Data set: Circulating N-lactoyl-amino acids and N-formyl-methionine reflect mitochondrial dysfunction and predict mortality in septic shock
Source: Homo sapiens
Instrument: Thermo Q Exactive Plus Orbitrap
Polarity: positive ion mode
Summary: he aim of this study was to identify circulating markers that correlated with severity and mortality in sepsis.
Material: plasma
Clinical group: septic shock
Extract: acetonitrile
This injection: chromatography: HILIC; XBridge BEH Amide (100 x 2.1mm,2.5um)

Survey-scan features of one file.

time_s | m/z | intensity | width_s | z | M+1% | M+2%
377 | 318.900 | 9.7e5 | 3 | - | - | -
377 | 225.035 | 8.3e5 | 5 | - | - | -
377 | 340.882 | 7.4e5 | 6 | - | - | -
377 | 219.027 | 6.4e5 | 3 | - | - | -
377 | 296.918 | 6.3e5 | 7 | - | - | -
377 | 402.882 | 4.4e5 | 3 | - | - | -
377 | 462.878 | 2.6e5 | 6 | - | - | -
377 | 78.956 | 2.4e5 | 17 | - | - | -
377 | 208.939 | 2.3e5 | 18 | - | - | -
377 | 212.936 | 1.9e5 | 3 | - | - | -
378 | 244.079 | 1.1e6 | 5 | - | - | -
378 | 486.977 | 7.0e5 | 6 | 1 | 20 | -
378 | 463.016 | 6.7e5 | 6 | - | - | -
378 | 86.096 | 6.4e5 | 6 | 1 | 9 | -
378 | 264.119 | 3.9e5 | 7 | - | - | -
378 | 503.009 | 3.3e5 | 5 | - | - | -
378 | 370.999 | 2.7e5 | 9 | - | - | -
378 | 548.978 | 2.6e5 | 6 | - | - | -
378 | 568.980 | 2.2e5 | 6 | - | - | -
378 | 173.129 | 2.0e5 | 8 | - | - | -
378 | 570.959 | 1.7e5 | 7 | - | - | -
378 | 592.941 | 1.6e5 | 7 | - | - | -
378 | 654.941 | 1.1e5 | 7 | - | - | -
378 | 288.087 | 9.0e4 | 15 | - | - | -
378 | 161.129 | 7.3e4 | 22 | - | - | -
378 | 251.111 | 7.2e4 | 7 | - | - | -
380 | 673.091 | 9.7e5 | 4 | 1 | 52 | -
380 | 464.996 | 8.8e5 | 6 | 1 | 26 | 12
380 | 443.014 | 8.5e5 | 6 | 1 | 21 | 13
380 | 198.085 | 7.4e5 | 8 | - | - | -
380 | 695.073 | 7.2e5 | 5 | - | - | -
380 | 381.079 | 6.9e5 | 6 | - | - | -
380 | 717.055 | 6.0e5 | 4 | 1 | 59 | -
380 | 441.034 | 4.9e5 | 5 | 1 | 28 | -
380 | 151.048 | 4.3e5 | 6 | - | - | -
380 | 159.113 | 4.2e5 | 6 | - | - | -
380 | 739.037 | 3.2e5 | 5 | - | - | -
380 | 353.023 | 3.0e5 | 5 | - | - | -
380 | 159.077 | 2.9e5 | 6 | - | - | -
380 | 375.005 | 2.5e5 | 6 | - | - | -
380 | 155.043 | 2.3e5 | 6 | - | - | -
380 | 262.081 | 2.2e5 | 4 | - | - | -
380 | 217.155 | 1.8e5 | 6 | - | - | -
380 | 78.765 | 1.1e5 | 5 | - | - | -
380 | 229.050 | 9.0e4 | 5 | - | - | -
380 | 329.006 | 5.9e4 | 6 | - | - | -
381 | 376.142 | 8.9e5 | 5 | - | - | -
381 | 152.032 | 3.6e5 | 6 | - | - | -
381 | 176.103 | 3.5e5 | 7 | - | - | -
381 | 185.032 | 3.0e5 | 6 | - | - | -
381 | 346.009 | 2.1e5 | 6 | - | - | -
381 | 109.060 | 2.1e5 | 19 | - | - | -
381 | 165.051 | 1.8e5 | 15 | - | - | -
381 | 187.071 | 1.5e5 | 5 | - | - | -
381 | 263.056 | 1.3e5 | 5 | - | - | -
381 | 209.073 | 1.1e5 | 6 | - | - | -
381 | 395.117 | 1.1e5 | 5 | - | - | -
381 | 261.077 | 1.0e5 | 5 | - | - | -
381 | 367.991 | 1.0e5 | 6 | - | - | -
381 | 285.069 | 1.0e5 | 6 | - | - | -
381 | 258.110 | 9.8e4 | 6 | - | - | -
381 | 289.071 | 9.7e4 | 7 | - | - | -
381 | 227.064 | 9.7e4 | 5 | - | - | -
381 | 324.150 | 8.9e4 | 6 | - | - | -
381 | 224.095 | 8.4e4 | 5 | - | - | -
381 | 330.098 | 7.4e4 | 5 | - | - | -
381 | 501.199 | 7.2e4 | 11 | - | - | -
381 | 259.061 | 6.2e4 | 5 | - | - | -
381 | 173.092 | 5.0e4 | 12 | - | - | -
381 | 98.060 | 4.5e4 | 20 | - | - | -
381 | 126.103 | 4.4e4 | 16 | - | - | -
382 | 273.156 | 3.2e5 | 5 | - | - | -
382 | 157.074 | 3.0e5 | 15 | - | - | -
382 | 295.138 | 2.4e5 | 4 | - | - | -
382 | 359.124 | 2.1e5 | 15 | 1 | 21 | -
382 | 392.116 | 1.9e5 | 5 | - | - | -
382 | 95.060 | 1.5e5 | 16 | - | - | -
382 | 430.162 | 1.5e5 | 13 | - | - | -
382 | 93.045 | 9.8e4 | 15 | - | - | -
382 | 201.044 | 9.1e4 | 22 | - | - | -
382 | 82.052 | 8.3e4 | 15 | - | - | -
382 | 386.124 | 7.3e4 | 13 | - | - | -
382 | 532.214 | 5.4e4 | 6 | - | - | -
382 | 111.068 | 4.7e4 | 13 | - | - | -
383 | 112.087 | 7.4e4 | 21 | - | - | -
383 | 570.847 | 6.9e4 | 7 | - | - | -
383 | 119.086 | 5.5e4 | 17 | - | - | -
383 | 548.865 | 5.4e4 | 11 | - | - | -
383 | 76.076 | 4.3e4 | 21 | - | - | -
384 | 263.124 | 1.8e5 | 10 | - | - | -
384 | 380.875 | 1.7e5 | 10 | - | - | -
384 | 129.139 | 1.2e5 | 10 | - | - | -
384 | 158.916 | 9.3e4 | 5 | - | - | -
384 | 552.810 | 6.1e4 | 6 | - | - | -
384 | 486.838 | 5.3e4 | 7 | - | - | -
384 | 632.847 | 4.9e4 | 7 | - | - | -
384 | 528.849 | 4.7e4 | 7 | - | - | -
384 | 592.829 | 4.5e4 | 7 | - | - | -
386 | 147.113 | 4.9e5 | 21 | - | - | -
386 | 279.056 | 2.9e5 | 6 | - | - | -
386 | 99.055 | 1.7e5 | 23 | - | - | -
386 | 132.077 | 1.5e5 | 21 | - | - | -
386 | 301.038 | 1.5e5 | 7 | - | - | -
386 | 135.096 | 1.1e5 | 20 | - | - | -
386 | 323.020 | 8.9e4 | 6 | - | - | -
386 | 279.044 | 7.5e4 | 6 | - | - | -
386 | 290.884 | 5.6e4 | 7 | - | - | -
386 | 654.829 | 4.7e4 | 7 | - | - | -
387 | 257.074 | 6.0e5 | 7 | 1 | 9 | -
387 | 124.087 | 3.0e5 | 27 | - | - | -
387 | 371.187 | 1.8e5 | 11 | - | - | -
387 | 257.062 | 1.7e5 | 7 | - | - | -
387 | 337.153 | 1.5e5 | 9 | - | - | -
387 | 399.128 | 1.3e5 | 10 | - | - | -
387 | 229.130 | 1.2e5 | 11 | - | - | -
387 | 191.066 | 1.1e5 | 9 | - | - | -
387 | 145.134 | 9.8e4 | 13 | - | - | -
387 | 288.004 | 9.5e4 | 7 | - | - | -
387 | 91.054 | 8.9e4 | 22 | - | - | -
387 | 213.123 | 8.4e4 | 12 | - | - | -
387 | 285.119 | 6.7e4 | 5 | - | - | -
387 | 232.129 | 6.3e4 | 5 | - | - | -
387 | 329.031 | 6.1e4 | 7 | - | - | -
387 | 363.013 | 5.9e4 | 5 | - | - | -
387 | 291.012 | 5.5e4 | 11 | - | - | -
387 | 245.113 | 4.7e4 | 6 | - | - | -
387 | 309.986 | 4.7e4 | 6 | - | - | -
388 | 259.140 | 9.7e4 | 10 | - | - | -
389 | 368.002 | 1.5e5 | 6 | - | - | -
391 | 346.020 | 4.7e5 | 7 | 1 | 11 | -
391 | 365.203 | 2.5e5 | 6 | - | - | -
391 | 145.097 | 2.1e5 | 6 | - | - | -
391 | 371.223 | 9.4e4 | 5 | - | - | -
391 | 342.017 | 5.8e4 | 6 | - | - | -
391 | 130.159 | 5.0e4 | 15 | - | - | -
391 | 138.066 | 4.7e4 | 20 | - | - | -
392 | 298.053 | 7.2e5 | 7 | 1 | 8 | 9
392 | 204.913 | 4.1e5 | 9 | - | - | -
392 | 246.924 | 3.0e5 | 9 | - | - | -
392 | 330.599 | 2.0e5 | 6 | 2 | 33 | -
392 | 111.055 | 1.9e5 | 22 | - | - | -
392 | 320.035 | 1.8e5 | 7 | - | - | -
392 | 125.071 | 1.7e5 | 21 | - | - | -
392 | 108.056 | 1.5e5 | 18 | - | - | -
392 | 298.101 | 1.3e5 | 5 | - | - | -
392 | 166.916 | 1.3e5 | 6 | - | - | -
392 | 90.055 | 1.1e5 | 21 | - | - | -
392 | 136.062 | 7.4e4 | 18 | - | - | -
392 | 126.066 | 5.9e4 | 17 | - | - | -
392 | 260.074 | 5.7e4 | 7 | - | - | -
392 | 115.050 | 5.5e4 | 21 | - | - | -
392 | 100.039 | 4.6e4 | 18 | - | - | -
392 | 314.147 | 4.5e4 | 20 | - | - | -
393 | 160.060 | 9.0e5 | 5 | - | - | -
393 | 84.044 | 8.8e5 | 7 | 1 | 5 | -
393 | 241.070 | 8.5e5 | 7 | 2 | 17 | -
393 | 191.103 | 8.5e5 | 16 | 1 | 7 | -
393 | 382.837 | 7.4e5 | 5 | - | - | -
393 | 284.870 | 6.1e5 | 6 | - | - | -
393 | 205.118 | 5.9e5 | 23 | - | - | -
393 | 555.053 | 5.5e5 | 16 | 1 | 25 | 13
393 | 137.983 | 4.9e5 | 5 | - | - | -
393 | 132.066 | 4.7e5 | 5 | - | - | -
393 | 183.965 | 4.7e5 | 5 | - | - | -
393 | 102.055 | 3.5e5 | 6 | - | - | -
393 | 404.819 | 2.8e5 | 6 | - | - | -
393 | 189.087 | 2.6e5 | 5 | - | - | -
393 | 364.171 | 2.5e5 | 5 | 1 | 17 | -
393 | 144.982 | 2.4e5 | 16 | - | - | -
393 | 435.017 | 2.0e5 | 5 | - | - | -
393 | 264.884 | 2.0e5 | 5 | - | - | -
393 | 286.103 | 1.9e5 | 6 | - | - | -
393 | 144.934 | 1.9e5 | 5 | - | - | -
393 | 205.082 | 1.7e5 | 5 | - | - | -
393 | 217.082 | 1.7e5 | 5 | - | - | -
393 | 426.801 | 1.7e5 | 6 | - | - | -
393 | 309.129 | 1.6e5 | 5 | 1 | 21 | 17
393 | 148.061 | 1.5e5 | 7 | - | - | -
393 | 180.894 | 1.5e5 | 7 | - | - | -
393 | 171.076 | 1.4e5 | 10 | - | - | -
393 | 236.090 | 1.3e5 | 4 | - | - | -
393 | 158.913 | 1.3e5 | 5 | - | - | -
393 | 238.092 | 1.3e5 | 6 | - | - | -
393 | 120.066 | 1.3e5 | 10 | - | - | -
393 | 274.092 | 1.1e5 | 5 | 1 | 24 | -
393 | 456.998 | 1.0e5 | 6 | - | - | -
393 | 174.087 | 9.7e4 | 15 | - | - | -
393 | 133.061 | 9.5e4 | 7 | - | - | -
393 | 413.035 | 9.3e4 | 5 | - | - | -
393 | 292.103 | 8.9e4 | 5 | - | - | -
393 | 106.050 | 8.3e4 | 7 | - | - | -
393 | 146.027 | 8.3e4 | 10 | - | - | -
393 | 128.071 | 8.0e4 | 20 | - | - | -
393 | 242.067 | 7.8e4 | 6 | - | - | -
393 | 73.076 | 7.6e4 | 22 | - | - | -
393 | 99.067 | 7.3e4 | 21 | - | - | -
393 | 89.035 | 7.2e4 | 10 | - | - | -
393 | 176.067 | 7.1e4 | 5 | - | - | -
393 | 192.050 | 7.0e4 | 7 | - | - | -
393 | 194.102 | 6.4e4 | 7 | - | - | -
393 | 348.070 | 6.4e4 | 16 | - | - | -
393 | 300.844 | 6.3e4 | 5 | - | - | -
393 | 375.187 | 6.1e4 | 6 | - | - | -
393 | 148.074 | 5.9e4 | 7 | - | - | -
393 | 214.032 | 5.9e4 | 7 | - | - | -
393 | 454.155 | 5.9e4 | 5 | - | - | -
393 | 154.061 | 5.4e4 | 7 | - | - | -
393 | 123.055 | 5.1e4 | 21 | - | - | -
393 | 172.097 | 4.8e4 | 21 | - | - | -
393 | 478.980 | 4.7e4 | 6 | - | - | -
393 | 250.988 | 4.7e4 | 9 | - | - | -
393 | 126.055 | 4.6e4 | 21 | - | - | -
393 | 656.201 | 4.4e4 | 5 | - | - | -
393 | 144.065 | 4.4e4 | 11 | - | - | -
394 | 143.118 | 6.3e5 | 10 | 1 | 7 | -
394 | 75.055 | 3.9e5 | 17 | - | - | -
394 | 306.852 | 3.7e5 | 7 | - | - | -
394 | 317.056 | 2.4e5 | 21 | - | - | -
394 | 231.098 | 1.3e5 | 6 | - | - | -
394 | 346.844 | 1.1e5 | 7 | - | - | -
394 | 448.783 | 1.0e5 | 6 | - | - | -
394 | 180.087 | 9.2e4 | 16 | - | - | -
394 | 70.065 | 7.6e4 | 6 | - | - | -
394 | 134.118 | 6.8e4 | 21 | - | - | -
394 | 227.114 | 6.3e4 | 6 | - | - | -
394 | 363.224 | 5.8e4 | 6 | - | - | -
394 | 414.054 | 4.8e4 | 7 | - | - | -
396 | 270.885 | 2.1e5 | 9 | - | - | -
396 | 286.916 | 1.8e5 | 9 | - | - | -
396 | 310.877 | 1.3e5 | 5 | - | - | -
396 | 388.855 | 1.0e5 | 7 | - | - | -
396 | 352.888 | 8.8e4 | 5 | - | - | -
396 | 412.816 | 6.3e4 | 7 | - | - | -
396 | 322.826 | 5.2e4 | 6 | - | - | -
396 | 244.129 | 5.1e4 | 7 | - | - | -
396 | 220.887 | 4.9e4 | 7 | - | - | -
396 | 89.071 | 4.6e4 | 16 | - | - | -
396 | 428.847 | 4.4e4 | 7 | - | - | -
397 | 122.081 | 9.2e5 | 21 | - | - | -
398 | 104.071 | 2.5e5 | 31 | - | - | -
398 | 241.130 | 2.1e5 | 5 | - | - | -
399 | 157.061 | 2.1e5 | 21 | - | - | -
399 | 86.059 | 2.0e5 | 6 | - | - | -
400 | 143.082 | 9.1e5 | 8 | - | - | -
400 | 75.947 | 7.7e5 | 6 | - | - | -
400 | 124.037 | 2.6e5 | 14 | - | - | -
400 | 203.103 | 2.1e5 | 9 | - | - | -
400 | 158.092 | 1.9e5 | 7 | - | - | -
400 | 205.082 | 1.9e5 | 16 | - | - | -
400 | 176.055 | 1.8e5 | 8 | - | - | -
400 | 88.038 | 1.6e5 | 8 | - | - | -
400 | 190.084 | 1.1e5 | 10 | - | - | -
402 | 86.060 | 9.8e5 | 5 | - | - | -
402 | 295.853 | 7.9e5 | 6 | - | - | -
402 | 290.382 | 7.5e5 | 7 | - | - | -
402 | 146.044 | 5.3e5 | 6 | - | - | -
402 | 78.768 | 4.3e5 | 12 | - | - | -
402 | 73.399 | 3.1e5 | 6 | - | - | -
402 | 937.205 | 2.8e5 | 6 | - | - | -
402 | 318.151 | 2.2e5 | 10 | - | - | -
402 | 101.047 | 2.1e5 | 7 | - | - | -
402 | 74.060 | 2.0e5 | 64 | - | - | -
402 | 70.065 | 1.3e5 | 5 | - | - | -
403 | 166.026 | 1.2e6 | 5 | - | - | -
403 | 991.120 | 1.1e6 | 5 | - | - | -
403 | 287.054 | 1.1e6 | 6 | - | - | -
403 | 73.452 | 1.0e6 | 5 | - | - | -
403 | 665.075 | 1.0e6 | 5 | - | - | -
403 | 371.075 | 1.0e6 | 6 | - | - | -
403 | 88.039 | 9.6e5 | 6 | - | - | -
403 | 349.054 | 9.2e5 | 6 | - | - | -
403 | 627.128 | 6.0e5 | 5 | - | - | -
403 | 390.082 | 5.4e5 | 5 | - | - | -
403 | 82.759 | 4.3e5 | 6 | - | - | -
403 | 328.081 | 4.3e5 | 6 | - | - | -
403 | 339.035 | 3.9e5 | 6 | - | - | -
403 | 292.764 | 3.9e5 | 8 | - | - | -
403 | 376.064 | 3.5e5 | 7 | - | - | -
403 | 73.524 | 3.0e5 | 7 | - | - | -
403 | 676.047 | 2.7e5 | 6 | - | - | -
403 | 75.945 | 2.6e5 | 7 | - | - | -
403 | 369.001 | 2.5e5 | 18 | - | - | -
403 | 85.040 | 2.2e5 | 461 | - | - | -
403 | 134.045 | 1.9e5 | 11 | - | - | -
403 | 99.092 | 1.6e5 | 8 | - | - | -
403 | 256.300 | 1.5e5 | 229 | - | - | -
404 | 331.547 | 1.0e6 | 5 | - | - | -
404 | 507.055 | 8.1e5 | 5 | - | - | -
404 | 175.031 | 7.2e5 | 5 | - | - | -
404 | 661.583 | 6.6e5 | 5 | - | - | -
404 | 683.064 | 5.0e5 | 7 | - | - | -
404 | 307.114 | 4.9e5 | 6 | - | - | -
404 | 77.800 | 3.8e5 | 8 | - | - | -
404 | 217.082 | 1.4e5 | 16 | - | - | -
405 | 290.379 | 3.8e5 | 3 | - | - | -
405 | 83.060 | 3.4e5 | 48 | - | - | -
405 | 85.076 | 1.9e5 | 9 | - | - | -
405 | 113.071 | 1.7e5 | 10 | - | - | -
406 | 315.039 | 2.0e5 | 6 | - | - | -
406 | 975.153 | 1.4e5 | 6 | - | - | -
406 | 95.060 | 8.9e4 | 39 | - | - | -
407 | 315.095 | 1.1e6 | 8 | - | - | -
407 | 393.057 | 5.3e5 | 12 | - | - | -
407 | 192.032 | 3.9e5 | 19 | - | - | -
407 | 315.110 | 3.3e5 | 7 | - | - | -
407 | 314.891 | 3.1e5 | 7 | - | - | -
407 | 99.055 | 2.3e5 | 7 | - | - | -
407 | 372.101 | 2.2e5 | 5 | - | - | -
407 | 315.126 | 1.8e5 | 8 | - | - | -
407 | 315.018 | 1.7e5 | 9 | - | - | -
407 | 130.069 | 5.4e4 | 14 | - | - | -
408 | 249.108 | 6.6e5 | 13 | - | - | -
408 | 375.008 | 6.3e5 | 15 | 1 | 15 | -
408 | 629.152 | 3.7e5 | 7 | - | - | -
408 | 667.099 | 3.3e5 | 9 | 1 | 26 | -
408 | 203.139 | 3.1e5 | 16 | - | - | -
408 | 74.097 | 2.9e5 | 108 | - | - | -
408 | 101.071 | 2.4e5 | 43 | - | - | -
408 | 229.118 | 1.5e5 | 11 | - | - | -
408 | 651.134 | 1.3e5 | 11 | - | - | -
408 | 276.196 | 1.1e5 | 14 | - | - | -
408 | 981.172 | 1.1e5 | 5 | - | - | -
408 | 309.093 | 8.1e4 | 5 | - | - | -
408 | 997.136 | 7.0e4 | 11 | - | - | -
408 | 178.090 | 5.9e4 | 18 | - | - | -
410 | 555.053 | 6.0e5 | 18 | - | - | -
410 | 128.953 | 5.8e5 | 5 | - | - | -
410 | 346.020 | 4.6e5 | 18 | - | - | -
410 | 689.082 | 1.9e5 | 8 | - | - | -
410 | 315.121 | 1.6e5 | 7 | - | - | -
410 | 338.065 | 1.5e5 | 15 | - | - | -
410 | 317.065 | 1.3e5 | 6 | - | - | -
410 | 315.137 | 1.2e5 | 4 | - | - | -
410 | 162.113 | 1.1e5 | 21 | - | - | -
410 | 732.231 | 9.4e4 | 9 | - | - | -
410 | 420.163 | 8.9e4 | 5 | - | - | -
410 | 673.117 | 7.6e4 | 16 | - | - | -
410 | 192.106 | 6.8e4 | 20 | - | - | -
410 | 289.151 | 6.7e4 | 10 | - | - | -
410 | 286.104 | 6.3e4 | 11 | - | - | -
410 | 261.156 | 6.1e4 | 7 | - | - | -
410 | 315.159 | 5.9e4 | 6 | - | - | -
410 | 733.728 | 5.6e4 | 8 | - | - | -
410 | 435.030 | 5.2e4 | 15 | - | - | -
410 | 312.156 | 4.6e4 | 8 | - | - | -
411 | 351.013 | 3.4e5 | 25 | 1 | 13 | -
411 | 407.214 | 2.0e5 | 7 | - | - | -
411 | 315.273 | 1.4e5 | 7 | - | - | -
411 | 457.011 | 9.7e4 | 19 | - | - | -
411 | 72.081 | 9.5e4 | 39 | - | - | -
411 | 73.076 | 8.8e4 | 343 | - | - | -
411 | 711.063 | 8.1e4 | 13 | - | - | -
411 | 146.081 | 6.0e4 | 495 | - | - | -
411 | 239.106 | 5.5e4 | 16 | - | - | -
411 | 482.135 | 4.6e4 | 8 | - | - | -
412 | 329.201 | 9.8e5 | 6 | 1 | 8 | -
412 | 129.066 | 9.7e5 | 10 | - | - | -
412 | 451.204 | 1.9e5 | 7 | - | - | -
412 | 211.069 | 1.7e5 | 13 | - | - | -
412 | 127.050 | 1.5e5 | 12 | - | - | -
412 | 198.037 | 1.2e5 | 11 | - | - | -
412 | 145.097 | 7.7e4 | 8 | - | - | -
412 | 117.066 | 7.7e4 | 87 | - | - | -
412 | 768.849 | 7.0e4 | 6 | 2 | 82 | -
412 | 197.053 | 5.2e4 | 10 | - | - | -
413 | 282.058 | 8.1e5 | 7 | 1 | 7 | 10
413 | 473.149 | 3.8e5 | 6 | - | - | -
413 | 99.055 | 2.1e5 | 72 | - | - | -
413 | 157.061 | 1.9e5 | 38 | - | - | -
413 | 451.167 | 1.6e5 | 6 | - | - | -
413 | 171.076 | 1.0e5 | 36 | - | - | -
413 | 227.064 | 8.6e4 | 16 | - | - | -
413 | 557.048 | 8.3e4 | 16 | - | - | -
413 | 328.198 | 6.8e4 | 5 | - | - | -
413 | 368.002 | 6.6e4 | 30 | - | - | -
413 | 357.233 | 6.4e4 | 5 | - | - | -
413 | 403.084 | 5.6e4 | 5 | - | - | -
414 | 349.017 | 8.4e5 | 25 | - | - | -
414 | 177.087 | 7.4e5 | 21 | - | - | -
414 | 241.070 | 6.8e5 | 21 | 2 | 22 | -
414 | 191.103 | 6.5e5 | 34 | - | - | -
414 | 347.018 | 6.0e5 | 13 | 1 | 9 | -
414 | 84.045 | 5.8e5 | 48 | 1 | 5 | -
414 | 114.092 | 5.1e5 | 112 | - | - | -
414 | 359.044 | 4.8e5 | 34 | - | - | -
414 | 317.056 | 3.2e5 | 261 | 1 | 11 | -
414 | 257.074 | 3.1e5 | 11 | 1 | 10 | -
414 | 118.123 | 2.8e5 | 100 | - | - | -
414 | 381.026 | 2.3e5 | 33 | - | - | -
414 | 359.125 | 2.1e5 | 67 | - | - | -
414 | 162.076 | 1.8e5 | 527 | - | - | -
414 | 396.990 | 1.8e5 | 18 | - | - | -
414 | 419.177 | 1.6e5 | 12 | - | - | -
414 | 351.213 | 1.5e5 | 5 | - | - | -
414 | 370.999 | 1.3e5 | 73 | - | - | -
414 | 481.132 | 1.3e5 | 16 | - | - | -
414 | 430.162 | 1.1e5 | 67 | - | - | -
414 | 263.056 | 8.1e4 | 17 | - | - | -
414 | 302.020 | 7.8e4 | 16 | - | - | -
414 | 132.077 | 7.5e4 | 37 | - | - | -
